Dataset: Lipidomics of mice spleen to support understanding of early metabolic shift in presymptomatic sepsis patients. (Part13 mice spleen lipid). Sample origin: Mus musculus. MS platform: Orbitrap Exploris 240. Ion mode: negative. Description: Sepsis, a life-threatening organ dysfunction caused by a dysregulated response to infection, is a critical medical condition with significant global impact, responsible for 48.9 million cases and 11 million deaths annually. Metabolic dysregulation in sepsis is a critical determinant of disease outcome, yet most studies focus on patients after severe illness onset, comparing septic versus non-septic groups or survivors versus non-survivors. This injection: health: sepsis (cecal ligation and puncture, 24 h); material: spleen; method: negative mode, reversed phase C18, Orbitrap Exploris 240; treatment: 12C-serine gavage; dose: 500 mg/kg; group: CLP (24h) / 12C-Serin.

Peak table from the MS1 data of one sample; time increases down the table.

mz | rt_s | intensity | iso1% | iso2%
1160.053 | 753 | 2.6e5 | - | -
855.659 | 753 | 2.7e6 | 53 | -
1064.189 | 753 | 1.5e6 | 82 | 77
1104.139 | 753 | 3.0e5 | 106 | -
1107.136 | 755 | 2.9e5 | - | -
1038.230 | 755 | 2.3e6 | - | -
752.559 | 755 | 8.3e5 | 52 | -
833.610 | 755 | 7.7e5 | - | -
1096.107 | 755 | 2.6e5 | - | -
1140.155 | 756 | 4.9e5 | - | -
1089.157 | 756 | 3.1e5 | 94 | 68
1063.135 | 757 | 4.9e5 | - | -
1007.235 | 757 | 4.7e5 | 92 | 95
1062.136 | 757 | 3.8e5 | - | -
832.607 | 757 | 1.6e6 | - | -
1143.137 | 757 | 3.4e5 | - | -
834.613 | 757 | 2.8e5 | - | -
1070.205 | 757 | 2.7e5 | - | -
1037.096 | 758 | 1.2e6 | - | -
1034.098 | 758 | 1.0e6 | - | -
1052.171 | 761 | 3.6e5 | - | -
1051.176 | 762 | 3.1e5 | - | -
1053.168 | 763 | 3.7e5 | - | -
1062.066 | 764 | 3.4e5 | - | -
1017.196 | 766 | 7.7e5 | - | -
894.156 | 768 | 1.9e6 | - | -
1105.083 | 768 | 1.1e6 | 55 | -
897.152 | 768 | 4.9e5 | 37 | 16
1018.195 | 768 | 2.9e5 | 48 | -
1024.178 | 769 | 4.8e5 | - | -
1086.162 | 769 | 3.9e5 | - | -
288.936 | 769 | 3.0e5 | - | -
862.557 | 773 | 3.5e5 | 52 | -
207.837 | 776 | 3.5e5 | - | -
205.840 | 776 | 3.2e5 | - | -
610.541 | 780 | 4.0e5 | 47 | -
1058.225 | 781 | 3.3e5 | - | -
1057.224 | 781 | 3.0e5 | - | -
1116.138 | 781 | 3.7e5 | - | -
1059.223 | 781 | 3.6e5 | 61 | 43
1104.085 | 782 | 2.4e6 | - | -
1110.118 | 782 | 1.5e6 | 89 | 90
1057.092 | 782 | 7.2e5 | 50 | 44
1055.091 | 782 | 4.9e5 | 98 | -
1138.065 | 782 | 3.9e5 | 71 | 66
1107.084 | 782 | 3.0e5 | - | -
1130.034 | 782 | 2.7e5 | 73 | -
1136.066 | 783 | 3.2e5 | 107 | -
1128.034 | 783 | 3.1e5 | - | -
1115.059 | 783 | 2.6e5 | 74 | -
1037.195 | 783 | 5.3e5 | 93 | 87
1171.084 | 783 | 2.8e5 | 104 | -
1162.051 | 784 | 9.6e5 | 73 | 50
1160.053 | 784 | 8.1e5 | 92 | -
1150.023 | 784 | 8.0e5 | - | -
858.622 | 784 | 4.5e5 | 44 | -
1152.021 | 785 | 1.3e6 | 77 | 74
1151.023 | 785 | 9.5e5 | - | -
806.103 | 785 | 5.5e5 | 54 | 19
1127.171 | 785 | 4.4e5 | 71 | -
1129.035 | 785 | 3.1e5 | - | -
1139.153 | 785 | 2.2e6 | - | -
1144.140 | 785 | 6.6e5 | - | -
972.189 | 785 | 5.8e5 | - | -
1099.186 | 785 | 2.7e5 | - | -
1141.150 | 786 | 2.3e6 | - | -
1063.137 | 786 | 2.0e6 | 73 | 47
1061.139 | 786 | 1.8e6 | 90 | -
1088.147 | 786 | 9.6e5 | 87 | 92
1250.104 | 787 | 5.0e5 | 96 | 110
1242.074 | 787 | 4.1e5 | 101 | 78
718.538 | 787 | 3.0e5 | - | -
1231.198 | 787 | 9.9e5 | 79 | 64
311.169 | 787 | 5.7e5 | - | -
1181.206 | 787 | 5.0e5 | 73 | 32
1191.093 | 787 | 4.4e5 | - | -
339.200 | 787 | 3.7e5 | - | -
1194.096 | 787 | 3.4e5 | 68 | -
1152.189 | 788 | 6.8e5 | - | -
325.184 | 788 | 6.4e5 | - | -
917.185 | 788 | 3.5e5 | - | -
1214.155 | 788 | 3.5e5 | 86 | -
926.082 | 788 | 3.1e5 | - | -
1294.164 | 788 | 2.9e5 | - | -
1350.139 | 788 | 2.8e5 | 129 | 97
684.173 | 789 | 8.2e5 | - | -
1292.169 | 789 | 5.6e5 | - | -
1212.156 | 789 | 5.4e5 | - | -
1159.170 | 789 | 3.6e5 | - | -
639.129 | 789 | 3.0e5 | - | -
1239.142 | 789 | 1.1e6 | 88 | -
683.172 | 789 | 1.1e6 | - | -
685.171 | 789 | 6.4e5 | - | -
1235.144 | 790 | 1.6e6 | 109 | -
1146.093 | 790 | 1.3e6 | 84 | 75
1184.126 | 790 | 9.0e5 | 66 | -
1145.089 | 790 | 7.7e5 | - | -
1216.103 | 791 | 8.8e5 | - | -
1193.095 | 791 | 6.3e5 | - | -
1220.112 | 791 | 5.8e5 | - | -
